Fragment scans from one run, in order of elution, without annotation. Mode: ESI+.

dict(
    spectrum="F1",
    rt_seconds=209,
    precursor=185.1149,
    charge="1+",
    peaks=[(185.1151,100),(86.0967,18),(84.9599,15),(166.9650,5),(135.0994,4),(101.0655,4),(68.9671,4),(63.0114,4),(141.1551,4),(95.0161,4),(69.9980,4)]
)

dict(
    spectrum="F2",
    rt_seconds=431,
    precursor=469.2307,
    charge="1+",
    peaks=[(469.2308,100),(437.2037,85),(156.9642,49),(62.9822,37),(124.9376,22),(229.0050,8),(249.0126,6),(438.2058,5),(191.9731,5),(232.7436,5),(73.0910,4)]
)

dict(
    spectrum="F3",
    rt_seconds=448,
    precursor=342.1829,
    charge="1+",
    peaks=[(342.1817,100),(56.9652,19),(95.0856,18),(81.0701,18),(71.0860,16),(57.0703,14),(109.1016,11),(184.0741,11),(336.8958,11),(85.1020,11),(188.2421,11),(202.7598,10),(183.8036,10),(182.8223,9),(57.0340,8)]
)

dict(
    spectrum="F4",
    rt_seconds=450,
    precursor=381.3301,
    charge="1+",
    peaks=[(381.3306,100),(129.0479,28),(145.0428,27),(363.3213,6)]
)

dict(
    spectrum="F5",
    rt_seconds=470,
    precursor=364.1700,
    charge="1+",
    peaks=[(191.0011,100),(231.0325,76),(176.9854,63),(225.0220,55),(213.0218,52),(159.0115,48),(187.0063,47),(142.9801,45),(171.0114,42),(205.0167,41),(364.1665,39),(132.9956,37),(156.9961,36),(203.0011,33),(227.0381,33),(168.9957,31),(185.0267,30),(144.9957,27),(265.0525,26),(201.0219,26),(211.0067,26),(183.0114,25),(172.9904,24),(193.0326,23),(173.0266,22),(217.0173,22),(232.0349,22),(237.0220,20)]
)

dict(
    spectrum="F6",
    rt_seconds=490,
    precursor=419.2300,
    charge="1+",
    peaks=[(166.9852,100),(205.0370,80),(191.0214,68),(219.0527,54),(130.9636,22),(148.9745,15),(173.0110,15),(131.0003,14),(218.0446,14),(217.0372,13),(419.2307,12),(203.0219,11),(204.0296,6),(187.0269,5),(116.9849,5),(184.9953,4),(251.0454,4),(219.0311,4),(209.0318,4),(136.9741,4),(145.0160,4),(158.9952,4),(231.0523,4),(390.2357,3),(161.0100,3),(342.2060,3),(373.2226,3),(199.0632,3)]
)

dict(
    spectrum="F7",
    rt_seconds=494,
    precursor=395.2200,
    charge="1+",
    peaks=[(331.1778,100),(189.0058,94),(174.9902,89),(173.0109,68),(349.1890,60),(177.0059,46),(116.9721,42),(158.9952,41),(313.1671,37),(203.0215,28),(187.0264,27),(131.0003,26),(145.0158,24),(185.0110,24),(116.9845,23),(191.0215,20),(170.9952,19),(181.0525,19),(199.0267,19),(209.0842,19),(367.1992,16),(157.0162,15),(195.0681,14),(167.0369,13),(143.0007,13),(217.0374,9),(213.0429,8),(140.0009,8)]
)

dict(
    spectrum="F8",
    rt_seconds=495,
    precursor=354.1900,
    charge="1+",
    peaks=[(189.0059,100),(174.9902,88),(173.0108,62),(177.0059,52),(116.9720,45),(116.9844,35),(158.9953,34),(131.0003,32),(331.1779,29),(145.0160,29),(143.0004,24),(185.0105,23),(157.0163,21),(203.0213,20),(209.0829,18),(181.0523,18),(349.1899,18),(199.0269,16),(187.0268,16),(170.9947,15),(308.9009,15),(167.0369,14),(213.0427,13),(191.0218,12),(201.0422,12),(195.0680,11),(91.0576,11),(95.0162,10)]
)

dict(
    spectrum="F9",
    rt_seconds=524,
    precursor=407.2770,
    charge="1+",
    peaks=[(407.2757,100),(169.0266,57),(126.0550,33),(281.1724,13),(113.0001,9),(128.8633,6)]
)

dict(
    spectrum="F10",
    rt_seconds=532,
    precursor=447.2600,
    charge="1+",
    peaks=[(166.9851,100),(191.0215,69),(205.0369,69),(219.0527,60),(130.9642,18),(447.2596,18),(131.0003,18),(148.9743,17),(217.0378,13),(218.0455,11),(173.0112,10),(158.9954,9),(203.0214,9),(145.0161,8),(370.2392,7),(401.2558,4),(418.2711,4),(204.0289,4),(219.0314,4),(116.9844,3),(106.9637,3),(136.9748,3),(164.9689,3),(184.9956,3),(57.0703,3),(181.0522,3),(187.0259,3),(209.0834,3)]
)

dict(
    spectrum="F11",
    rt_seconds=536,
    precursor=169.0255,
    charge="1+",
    peaks=[(117.9596,100),(112.9999,68),(118.9675,45),(135.9703,40),(119.9572,25),(169.0262,13),(118.9601,12),(120.9650,11),(137.9678,10),(104.9518,9),(136.9707,6),(86.9412,5),(119.9679,4),(59.9307,4),(57.0340,4),(100.9567,4),(76.9334,3),(126.0777,2),(158.9861,2),(106.9499,2)]
)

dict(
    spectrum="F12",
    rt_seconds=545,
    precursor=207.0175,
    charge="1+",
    peaks=[(115.9642,100),(133.9747,41),(184.0017,11),(116.9723,7),(165.9911,6),(165.1136,4),(156.9907,4),(113.9640,2)]
)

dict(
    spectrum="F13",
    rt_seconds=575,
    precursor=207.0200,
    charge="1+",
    peaks=[(115.9642,100),(133.9748,37),(184.0018,12),(165.1141,8),(165.9910,7),(116.9722,6),(156.9908,5),(148.0871,4),(166.0981,4)]
)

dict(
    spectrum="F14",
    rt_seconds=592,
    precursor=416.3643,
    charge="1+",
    peaks=[(151.0756,100),(416.3654,74),(191.1070,33),(150.0675,21),(177.0911,12),(152.0813,5),(205.1230,5),(149.0972,3),(123.0802,3)]
)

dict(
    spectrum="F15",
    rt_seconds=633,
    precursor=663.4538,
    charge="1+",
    peaks=[(495.2669,100),(439.2040,63),(551.3286,46),(383.1430,42),(327.0780,35),(57.0703,29),(607.3862,9),(550.7310,7),(496.2685,7),(449.4503,7),(194.2407,6),(79.0101,6),(57.0187,5)]
)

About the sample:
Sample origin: Mus musculus
Acquired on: Q Exactive
Study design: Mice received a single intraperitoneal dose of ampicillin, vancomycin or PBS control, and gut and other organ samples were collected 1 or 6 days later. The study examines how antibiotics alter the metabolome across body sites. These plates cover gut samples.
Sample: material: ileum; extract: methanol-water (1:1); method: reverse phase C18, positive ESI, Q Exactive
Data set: ABX 3D Mouse Plates 1-16
Repository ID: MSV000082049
